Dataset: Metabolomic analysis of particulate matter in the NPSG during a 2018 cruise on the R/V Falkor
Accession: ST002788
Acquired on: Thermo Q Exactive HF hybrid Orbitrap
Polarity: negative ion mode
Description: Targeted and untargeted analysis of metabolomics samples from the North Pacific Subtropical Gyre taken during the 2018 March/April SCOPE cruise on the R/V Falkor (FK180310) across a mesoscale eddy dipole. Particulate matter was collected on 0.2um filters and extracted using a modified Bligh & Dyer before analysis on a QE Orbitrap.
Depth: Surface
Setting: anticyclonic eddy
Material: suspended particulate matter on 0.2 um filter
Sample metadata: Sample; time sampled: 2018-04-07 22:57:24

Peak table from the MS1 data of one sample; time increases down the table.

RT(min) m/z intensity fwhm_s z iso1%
0.58 114.935 6.3e5 27 - -
0.58 185.975 3.1e5 37 - -
0.58 587.799 1.5e5 13 - -
0.58 331.894 1.1e5 6 - -
0.60 99.925 1.2e5 5 - -
0.60 331.177 9.7e4 8 - -
0.61 60.870 6.6e5 11 - -
0.61 337.390 2.0e5 15 - -
0.63 61.027 2.6e5 26 - -
0.63 128.034 1.9e5 33 - -
0.63 442.852 1.6e5 8 - -
0.64 180.925 1.5e5 24 - -
0.64 60.978 1.4e5 9 - -
0.64 124.998 1.2e5 8 - -
0.64 81.014 1.1e5 7 - -
0.64 315.145 1.0e5 16 - -
0.66 229.108 1.6e5 43 - -
0.67 60.974 1.8e5 31 - -
0.67 75.008 1.4e5 5 - -
0.69 384.876 1.9e5 8 - -
0.69 101.034 1.3e5 16 - -
0.70 82.029 4.6e5 7 - -
0.70 65.997 4.1e5 17 - -
0.70 840.699 1.5e5 9 - -
0.72 82.040 6.5e5 4 - -
0.72 68.013 5.6e5 9 - -
0.72 92.024 4.7e5 4 - -
0.72 65.013 4.2e5 6 - -
0.72 110.035 3.4e5 6 - -
0.72 107.024 2.7e5 10 - -
0.72 119.034 1.3e5 54 - -
0.73 227.375 2.1e5 15 - -
0.73 257.139 1.3e5 9 - -
0.73 200.173 1.1e5 6 - -
0.73 88.039 1.1e5 15 - -
0.75 524.831 2.0e5 21 - -
0.76 249.970 2.8e5 19 - -
0.76 60.979 1.7e5 8 - -
0.76 273.098 1.4e5 7 - -
0.76 275.150 1.2e5 8 - -
0.76 100.001 9.8e4 8 - -
0.78 118.040 2.5e5 9 - -
0.78 117.018 8.7e4 11 - -
0.79 111.044 1.3e5 6 - -
0.79 116.959 1.0e5 4 - -
0.81 391.197 1.7e5 18 - -
0.81 117.055 1.1e5 5 - -
0.82 103.039 1.5e5 22 - -
0.82 442.852 1.1e5 5 - -
0.84 123.901 1.4e5 9 - -
0.84 118.941 1.1e5 20 - -
0.87 120.056 7.2e5 5 - -
0.87 131.035 6.9e5 8 - -
0.87 105.045 6.1e5 4 - -
0.87 157.051 5.5e5 4 - -
0.87 171.067 5.4e5 5 - -
0.87 121.051 5.4e5 4 - -
0.87 92.024 5.2e5 7 - -
0.87 118.040 5.2e5 4 - -
0.87 123.055 5.0e5 4 - -
0.87 134.035 5.0e5 5 - -
0.87 136.051 4.5e5 5 - -
0.87 148.051 4.3e5 4 - -
0.87 150.066 4.3e5 5 - -
0.87 163.062 3.6e5 3 - -
0.87 162.066 3.5e5 5 - -
0.87 147.067 3.1e5 9 - -
0.87 175.061 3.0e5 11 - -
0.87 173.082 2.6e5 21 - -
0.87 568.814 1.4e5 15 - -
0.87 199.133 1.2e5 10 - -
0.87 191.093 1.1e5 10 - -
0.88 60.870 6.1e5 12 - -
0.88 103.027 1.4e5 5 - -
0.90 99.925 1.2e5 17 - -
0.93 181.958 1.8e5 17 - -
0.93 115.039 1.7e5 20 - -
0.93 233.103 1.6e5 33 - -
0.93 229.144 1.3e5 9 - -
0.93 83.049 1.0e5 11 - -
0.94 90.970 8.7e4 8 - -
0.96 171.138 2.1e5 39 - -
0.96 227.092 9.2e4 10 - -
0.97 61.027 2.6e5 19 - -
0.97 60.974 2.0e5 31 - -
0.97 61.009 1.7e5 49 - -
0.97 227.201 1.4e5 25 - -
0.97 273.098 1.2e5 11 - -
0.97 791.740 1.2e5 6 - -
0.99 61.027 2.6e5 17 - -
0.99 114.018 1.9e5 10 - -
0.99 307.140 1.5e5 12 - -
0.99 187.061 1.1e5 7 - -
0.99 89.023 1.1e5 15 - -
1.00 227.368 2.2e5 15 - -
1.02 61.017 2.8e5 6 - -
1.02 117.055 1.1e5 7 - -
1.03 200.173 1.4e5 11 - -
1.05 61.003 2.3e5 7 - -
1.05 128.034 1.6e5 33 - -
